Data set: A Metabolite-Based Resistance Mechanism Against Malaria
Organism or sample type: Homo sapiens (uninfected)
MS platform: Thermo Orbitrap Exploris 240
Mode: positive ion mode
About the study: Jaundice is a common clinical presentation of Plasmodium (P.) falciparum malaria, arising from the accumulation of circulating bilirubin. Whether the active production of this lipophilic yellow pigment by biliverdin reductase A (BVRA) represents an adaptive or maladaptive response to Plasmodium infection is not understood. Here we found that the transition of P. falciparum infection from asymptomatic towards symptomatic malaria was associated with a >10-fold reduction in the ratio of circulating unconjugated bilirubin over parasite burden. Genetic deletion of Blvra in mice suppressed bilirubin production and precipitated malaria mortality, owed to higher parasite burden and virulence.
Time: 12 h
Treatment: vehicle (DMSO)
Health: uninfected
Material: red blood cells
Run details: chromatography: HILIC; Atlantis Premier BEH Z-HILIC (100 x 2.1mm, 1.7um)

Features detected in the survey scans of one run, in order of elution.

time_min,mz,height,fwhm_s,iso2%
14.48,892.761,1.3e5,6,-
14.48,839.665,9.4e4,6,-
14.48,805.687,7.8e4,13,-
14.48,759.152,7.3e4,9,-
14.48,793.208,7.1e4,5,-
14.48,756.300,6.6e4,6,-
14.49,839.054,1.2e5,16,-
14.49,798.945,1.1e5,9,-
14.49,839.275,1.1e5,15,-
14.49,891.413,8.9e4,8,-
14.49,843.054,8.1e4,6,-
14.49,838.608,7.7e4,34,-
14.51,888.233,1.2e5,7,-
14.51,839.720,8.8e4,12,-
14.51,721.096,8.6e4,24,-
14.51,887.996,7.4e4,10,-
14.51,850.169,7.2e4,13,-
14.51,797.790,6.3e4,9,-
14.52,797.842,1.4e5,14,-
14.52,887.350,1.3e5,8,-
14.52,798.158,1.2e5,29,-
14.52,800.154,1.1e5,4,-
14.52,842.776,1.0e5,18,-
14.52,893.411,8.4e4,8,-
14.54,800.050,1.3e5,23,-
14.54,794.946,1.2e5,8,-
14.54,798.000,1.2e5,17,-
14.54,796.473,9.2e4,19,-
14.54,756.500,6.9e4,6,-
14.54,844.943,6.5e4,15,-
14.57,840.887,1.1e5,7,-
14.57,799.891,9.0e4,6,-
14.57,794.314,8.1e4,5,-
14.57,896.289,6.9e4,6,-
14.58,796.421,1.7e5,8,-
14.58,756.549,1.3e5,8,-
14.58,756.450,1.1e5,9,-
14.58,837.273,9.1e4,8,-
14.58,887.526,9.0e4,17,-
14.58,840.165,9.0e4,16,-
14.58,858.280,8.8e4,13,-
14.58,813.110,8.4e4,11,-
14.58,795.000,6.8e4,7,-
14.60,843.666,2.9e5,5,-
14.60,842.721,1.6e5,17,-
14.60,802.419,1.5e5,18,-
14.60,892.293,1.0e5,21,-
14.60,794.100,8.2e4,6,-
14.60,798.893,7.1e4,11,-
14.61,793.891,1.0e5,13,-
14.61,896.409,9.9e4,14,-
14.61,723.288,9.4e4,6,-
14.63,167.012,3.9e5,332,-
14.63,847.107,1.4e5,6,-
14.63,892.057,1.2e5,16,-
14.63,892.351,1.1e5,7,-
14.63,794.156,9.0e4,18,-
14.63,839.277,8.6e4,6,-
14.63,895.821,6.8e4,10,-
14.63,805.689,6.7e4,6,-
14.65,840.722,1.6e5,21,-
14.65,759.652,9.8e4,17,-
14.65,721.526,8.4e4,7,-
14.65,802.154,7.3e4,6,-
14.66,891.528,1.8e5,9,-
14.66,891.294,1.6e5,7,-
14.66,844.496,1.5e5,10,-
14.66,890.057,1.2e5,14,-
14.66,839.165,1.1e5,12,-
14.66,758.151,1.0e5,10,-
14.66,843.944,9.7e4,11,-
14.68,802.260,1.2e5,12,-
14.68,850.447,1.2e5,12,-
14.68,891.647,1.0e5,7,-
14.68,797.737,9.3e4,17,-
14.68,794.524,8.7e4,6,-
14.68,888.704,7.8e4,6,-
14.68,846.053,7.8e4,13,-
14.68,848.885,7.6e4,18,-
14.68,842.888,7.2e4,11,-
14.68,886.640,6.6e4,6,-
14.69,759.947,1.1e5,8,-
14.69,892.175,9.8e4,10,-
14.69,799.839,8.8e4,8,-
14.69,837.274,8.6e4,8,-
14.69,839.610,8.3e4,12,-
14.69,842.944,7.7e4,13,-
14.69,837.828,6.6e4,10,-
14.71,847.053,1.9e5,8,-
14.71,887.409,1.1e5,18,-
14.71,758.052,8.5e4,12,-
14.71,849.826,7.6e4,6,-
14.71,887.879,7.6e4,15,-
14.71,805.425,6.8e4,9,-
14.72,757.101,4.1e5,19,-
14.72,844.663,1.6e5,26,-
14.72,841.999,1.3e5,16,-
14.72,892.820,1.1e5,21,-
14.72,844.887,1.1e5,8,-
14.72,897.054,8.5e4,6,-
